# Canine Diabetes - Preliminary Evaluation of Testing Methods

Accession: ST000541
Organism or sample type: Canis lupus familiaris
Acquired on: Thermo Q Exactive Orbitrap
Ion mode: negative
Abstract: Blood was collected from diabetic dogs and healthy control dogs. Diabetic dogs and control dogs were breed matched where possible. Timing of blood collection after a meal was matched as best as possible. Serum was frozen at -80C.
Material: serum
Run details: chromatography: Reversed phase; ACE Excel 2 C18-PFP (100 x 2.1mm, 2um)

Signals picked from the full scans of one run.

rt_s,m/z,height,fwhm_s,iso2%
524,301.030,8.1e4,2,-
525,127.076,8.1e4,3,-
525,239.054,7.3e4,5,-
525,258.981,1.7e5,3,34
525,387.202,9.3e4,3,-
525,186.113,7.7e4,3,-
526,336.997,1.1e5,3,-
526,79.957,9.9e4,4,-
526,96.959,1.8e5,5,-
526,330.980,1.6e5,3,-
526,228.994,1.0e5,22,-
526,182.989,3.4e5,23,-
526,286.000,9.6e4,3,-
526,185.072,9.5e4,3,-
526,514.284,9.1e4,2,-
526,274.070,2.3e5,2,-
527,530.279,2.0e5,2,9
527,279.044,8.2e4,3,-
527,264.087,7.5e4,2,-
528,317.113,7.5e4,2,-
532,200.129,2.2e5,2,-
532,197.963,1.0e5,39,-
532,299.065,4.3e5,2,-
532,267.054,1.1e5,2,34
532,361.035,1.0e5,2,-
532,289.036,9.1e4,2,33
532,207.012,7.9e4,4,-
532,195.066,1.3e5,2,-
532,201.113,8.8e4,3,-
533,135.045,1.4e5,2,-
533,374.128,1.2e5,2,-
533,92.928,7.8e4,52,-
533,203.002,3.9e5,4,4
533,159.103,2.8e5,2,-
533,261.134,3.9e5,2,-
533,280.993,2.3e5,2,90
533,275.103,8.5e4,2,-
534,236.093,3.4e5,2,-
534,246.088,9.4e4,2,-
534,154.023,8.4e4,7,-
535,289.166,1.1e5,2,-
536,361.223,2.2e5,3,-
536,163.040,3.2e5,2,-
536,227.054,2.8e5,2,-
536,183.064,1.0e5,2,-
536,289.024,9.5e4,2,-
537,119.947,1.2e5,39,-
538,291.091,2.2e5,5,4
540,231.124,9.7e4,2,-
540,129.976,1.3e5,39,-
542,264.124,2.1e5,2,-
543,203.129,7.2e4,2,-
543,181.054,1.6e5,3,-
543,170.944,9.2e4,52,-
544,244.059,2.1e5,3,-
544,149.024,7.2e4,18,-
544,219.114,8.4e4,2,-
545,199.097,1.2e5,3,-
545,224.093,8.1e4,2,-
545,146.966,8.0e4,38,-
545,385.150,2.1e5,2,-
545,453.177,1.1e5,2,-
545,213.074,9.0e4,3,-
547,387.166,1.2e5,2,-
548,186.113,1.0e5,2,-
549,234.096,9.7e4,2,-
549,299.065,1.1e5,2,-
549,174.056,7.2e4,2,-
550,334.133,1.0e5,3,-
550,333.155,5.7e5,2,3
550,92.025,1.7e5,30,-
550,181.054,8.8e4,4,-
550,232.023,1.2e5,2,-
551,445.078,1.4e5,2,-
551,241.108,1.2e5,2,-
551,541.265,1.1e5,2,-
551,331.086,9.1e4,4,-
551,387.166,1.1e5,2,-
551,319.130,7.9e4,2,-
552,313.081,2.6e5,2,-
552,658.327,1.0e5,2,14
553,291.090,9.8e4,4,-
553,243.124,2.2e5,2,-
553,418.138,1.2e5,2,-
553,159.103,1.0e5,5,-
553,369.991,1.0e5,4,-
553,308.021,5.8e5,4,5
553,376.008,8.0e4,3,-
553,271.050,1.9e5,2,-
553,297.992,1.4e5,4,-
553,277.067,9.7e4,2,-
554,347.125,1.0e5,2,-
554,272.054,4.4e5,2,-
554,512.268,1.5e5,3,-
554,334.024,9.0e4,2,-
554,262.026,8.7e4,2,35
554,211.007,7.7e4,3,-
555,92.025,1.6e5,7,-
555,232.101,1.2e5,2,7
556,514.284,4.9e5,2,8
557,213.075,8.4e4,3,-
558,401.157,8.4e4,2,-
558,232.995,5.9e5,4,9
559,98.024,7.6e4,3,-
559,259.119,1.1e5,3,-
559,201.023,7.7e4,5,-
560,357.101,2.2e5,3,-
561,200.129,8.0e4,2,-
561,286.073,2.0e5,2,-
561,180.900,1.2e5,104,-
562,199.097,7.8e4,8,-
562,92.025,1.5e5,2,-
562,243.124,1.0e5,2,-
562,79.956,8.5e4,1,-
563,93.007,1.1e5,26,-
563,283.985,1.1e5,6,-
563,229.017,4.7e5,5,5
563,200.093,2.0e5,3,-
563,334.982,1.8e5,5,-
564,256.966,1.7e5,5,36
564,421.003,1.1e5,3,-
564,411.073,8.5e4,3,-
564,217.017,7.3e4,9,-
564,328.965,2.3e5,5,7
564,79.957,1.2e5,3,-
564,295.155,8.3e4,2,-
564,196.007,8.3e4,5,-
565,92.025,1.5e5,2,-
565,178.949,1.2e5,140,-
566,258.916,7.8e4,88,-
566,158.979,2.0e5,141,-
566,310.931,1.4e5,88,-
566,173.082,1.3e5,2,-
566,510.253,1.3e5,3,-
566,242.943,6.0e5,140,-
566,193.035,9.2e4,2,-
567,176.960,7.2e4,140,-
567,214.145,4.1e5,2,-
568,182.988,5.3e5,4,-
568,228.994,1.5e5,4,-
568,93.007,9.5e4,4,-
569,136.052,7.8e4,2,-
569,106.041,5.2e5,2,-
569,98.024,8.4e4,20,-
570,227.092,2.5e5,3,-
570,343.212,2.6e5,5,-
570,245.048,8.1e4,4,-
571,411.239,1.9e5,2,-
571,385.162,5.2e5,2,4
571,417.159,9.7e4,4,-
572,363.018,8.8e4,4,-
572,676.337,1.4e5,3,13
573,201.023,5.7e5,5,5
573,275.946,8.4e4,5,15
573,245.012,2.1e5,4,-
574,199.098,3.4e5,2,-
575,243.124,1.3e5,2,-
575,225.077,7.9e4,2,-
575,512.268,1.3e5,3,-
576,514.285,1.0e5,3,10
577,357.101,1.1e5,5,-
577,409.223,1.4e5,2,-
577,399.194,1.0e5,2,29
577,233.129,9.3e4,4,-
578,194.046,6.3e5,2,-
578,343.212,1.2e5,3,-
579,93.007,9.9e4,6,-
579,102.957,5.2e5,88,-
579,453.177,1.7e5,2,-
579,179.071,8.9e4,3,-
582,159.103,2.8e5,3,-
582,167.129,1.4e5,2,-
582,237.113,1.7e5,3,-
583,189.113,7.7e4,17,-
583,104.954,1.9e5,88,-
583,93.007,9.7e4,3,-
583,171.103,8.4e4,16,-
584,270.117,9.7e4,2,-
584,273.044,4.5e5,4,4
585,106.041,4.9e5,1,-
585,88.988,2.6e5,1,-
585,122.036,8.9e4,1,-
586,313.036,1.5e5,5,-
586,129.976,1.5e5,31,-
588,246.974,7.5e4,5,-
588,88.988,3.0e5,1,-
589,512.269,1.0e5,3,-
590,411.239,9.9e4,2,-
590,92.928,7.4e4,29,-
591,343.086,1.3e5,5,-
591,119.947,1.3e5,30,-
591,248.960,1.8e5,88,-
591,223.095,1.5e5,2,-
591,146.966,9.0e4,29,-
592,307.031,1.1e5,4,9
593,475.195,8.3e4,2,-
593,407.280,8.1e4,2,-
593,407.207,4.2e5,2,5
593,214.145,3.6e5,2,-
593,397.179,2.0e5,2,32
594,247.010,8.6e4,5,-
594,234.077,7.3e4,2,-
594,88.988,2.2e5,1,-
594,151.040,1.2e5,2,-
594,122.036,1.0e5,1,-
594,297.049,1.0e5,2,-
594,107.036,9.9e4,1,-
594,185.072,9.8e4,2,-
594,136.052,8.8e4,1,-
595,215.039,3.3e5,5,5
595,183.066,2.0e5,3,-
595,197.963,9.0e4,31,-
595,192.928,8.4e4,42,-
595,213.023,5.4e5,4,4
595,313.119,7.5e4,2,-
596,213.113,2.7e5,2,-
596,343.212,1.7e5,2,-
596,146.923,9.0e4,38,-
597,512.269,1.8e5,3,-
597,106.041,6.3e5,1,-
597,88.988,2.9e5,1,-
597,122.036,9.9e4,1,-
597,136.052,8.2e4,1,-
598,209.037,3.2e5,2,-
598,226.027,2.3e5,2,-
598,305.088,1.8e5,2,-
598,199.008,1.6e5,3,-
598,277.024,1.5e5,2,-
598,241.108,1.3e5,2,-
598,199.097,1.2e5,2,-
598,178.051,4.7e5,2,-
598,347.125,3.3e5,3,-
598,134.061,1.4e5,3,-
599,140.043,4.4e5,3,-
599,88.988,3.1e5,1,-
599,109.041,1.7e5,2,-
599,301.062,7.5e4,2,-
599,582.271,4.8e5,2,10
599,644.243,9.9e4,2,-
599,572.243,8.4e4,2,45
599,93.034,7.3e4,2,-
600,405.992,5.7e5,2,-
600,495.271,2.0e5,1,-
600,255.160,1.0e5,2,-
600,817.393,5.0e5,2,18
600,164.836,3.7e5,2,-
600,400.048,7.1e4,4,-
600,88.988,3.1e5,1,-
600,339.081,1.0e5,3,-
600,326.125,4.4e5,2,-
600,107.050,4.0e5,2,-
600,407.988,3.7e5,2,-
600,222.113,3.6e5,2,-
600,365.096,2.0e5,3,-
600,376.107,1.4e5,3,-
600,651.141,1.3e5,2,25
600,364.164,1.0e5,2,-
600,400.078,7.8e4,3,-
601,378.095,3.0e5,2,-
601,645.197,2.8e5,2,-
601,886.335,2.5e5,2,-
601,880.317,2.5e5,2,-
601,651.215,1.1e5,2,-
601,406.994,1.1e5,2,-
601,193.090,1.1e5,5,-
601,661.171,7.4e4,2,-
601,340.075,2.0e5,3,-
601,426.049,1.7e5,3,-
601,158.847,8.6e4,2,-
601,228.160,3.5e5,2,-
601,206.354,8.6e4,1,-
601,338.078,6.1e5,3,-
601,88.988,3.4e5,1,-
601,478.064,1.5e5,4,-
601,367.213,1.1e5,2,-
601,416.094,3.9e5,4,-
602,173.118,4.9e5,3,-
602,80.974,1.7e5,240,-
602,239.092,1.1e5,2,-
602,152.072,1.0e5,2,-
602,319.130,4.4e5,4,3
603,211.097,9.2e4,2,-
603,229.144,8.0e4,2,-
603,175.959,1.7e5,84,-
603,178.949,1.0e5,83,-
603,232.101,1.7e5,2,-
603,498.290,4.0e5,3,10
604,347.244,2.6e5,2,-
605,405.192,3.6e5,2,4
605,395.163,2.8e5,2,32
605,178.051,2.1e5,2,-
605,473.179,1.1e5,2,-
605,422.182,7.7e4,2,-
605,166.924,1.7e5,83,-
605,357.101,4.5e5,4,4
605,253.018,2.8e5,6,5
606,164.957,1.0e5,83,-
607,257.139,7.7e4,3,-
607,242.943,5.3e5,83,-
607,102.957,5.2e5,51,-
607,201.113,7.8e4,3,-
608,209.118,8.0e4,2,-
608,485.178,1.3e5,2,5
609,213.023,1.7e5,5,-
609,244.995,1.6e5,5,-
609,143.035,7.4e4,3,-
609,88.988,4.8e5,3,-
609,92.025,2.5e5,20,-
609,109.041,2.5e5,3,-
609,107.036,1.8e5,1,-
609,122.036,1.8e5,1,-
609,136.052,1.5e5,1,-
609,145.052,1.3e5,3,-
609,88.004,1.2e5,8,-
609,110.036,1.2e5,3,-
609,163.063,9.8e4,2,-
609,120.057,9.7e4,3,-
609,134.036,9.6e4,2,-
609,130.041,9.4e4,3,-
609,98.024,9.1e4,10,-
609,124.052,8.9e4,3,-
609,107.025,8.8e4,2,-
609,125.036,8.5e4,3,-
609,131.036,8.4e4,3,-
609,148.052,7.9e4,1,-
609,111.020,7.5e4,3,-
610,304.914,1.1e5,51,-
611,231.100,1.1e5,2,-
611,275.090,8.0e4,2,-
611,163.113,1.5e5,2,-
612,273.088,9.1e4,3,-
612,104.954,1.9e5,51,-
613,164.927,5.2e5,83,-
613,88.988,2.7e5,1,-
614,347.244,2.1e5,2,-
615,159.103,2.6e5,4,-
615,494.258,9.1e4,4,-
616,310.931,1.2e5,50,-
616,122.036,1.1e5,2,-
616,107.036,1.1e5,2,-
616,163.063,7.4e4,2,-
617,180.973,3.8e5,84,-
617,138.020,3.0e5,4,-
618,213.113,1.4e5,4,-
618,319.130,1.2e5,2,-
619,185.118,7.4e4,2,-
619,88.988,3.2e5,1,-
620,93.007,9.4e4,6,-
620,225.113,2.0e5,2,-
620,186.056,5.2e5,2,-
620,437.216,4.2e5,2,4
621,405.205,2.1e5,2,44
621,169.087,1.3e5,2,-
621,325.202,8.2e4,2,-
621,427.187,7.7e4,2,29
622,163.076,1.1e5,2,-
622,265.108,8.0e4,2,-
622,312.091,2.1e5,4,-
623,449.276,1.5e5,2,-
623,232.915,8.7e4,50,-
625,211.098,1.2e5,2,-
626,373.169,2.0e5,4,-
626,88.988,4.2e5,4,-
626,88.004,1.2e5,33,-
626,215.129,5.6e5,2,-
627,248.129,5.9e5,2,-
628,449.276,6.4e5,2,5
628,439.247,2.0e5,2,36
629,429.213,2.4e5,2,4
629,205.062,1.2e5,2,-
629,253.108,5.8e5,2,1
630,227.129,1.1e5,3,-
631,125.036,8.4e4,29,-
631,301.072,9.5e4,3,-
632,353.233,1.6e5,2,-
632,329.233,9.7e4,3,-
632,287.140,4.7e5,2,3
632,661.359,1.2e5,2,12
633,181.087,5.0e5,3,-
633,310.164,1.6e5,2,-
633,173.118,1.3e5,3,-
634,254.979,1.5e5,5,11
634,327.127,1.1e5,4,-
635,449.276,6.3e5,2,5
635,439.247,2.0e5,2,34
635,210.041,7.2e4,4,-
637,227.129,1.4e5,2,-
638,92.928,7.5e4,51,-
639,169.087,1.1e5,4,-
639,187.098,2.6e5,3,-
639,143.108,1.7e5,2,-
639,236.129,1.3e5,2,-
641,146.966,1.1e5,50,-
641,254.093,1.9e5,2,-
641,197.963,9.3e4,50,-
642,115.040,2.8e5,2,-
642,361.127,1.0e5,2,-
642,177.092,9.5e4,2,-
643,170.944,9.0e4,50,-
644,227.129,1.2e5,3,-
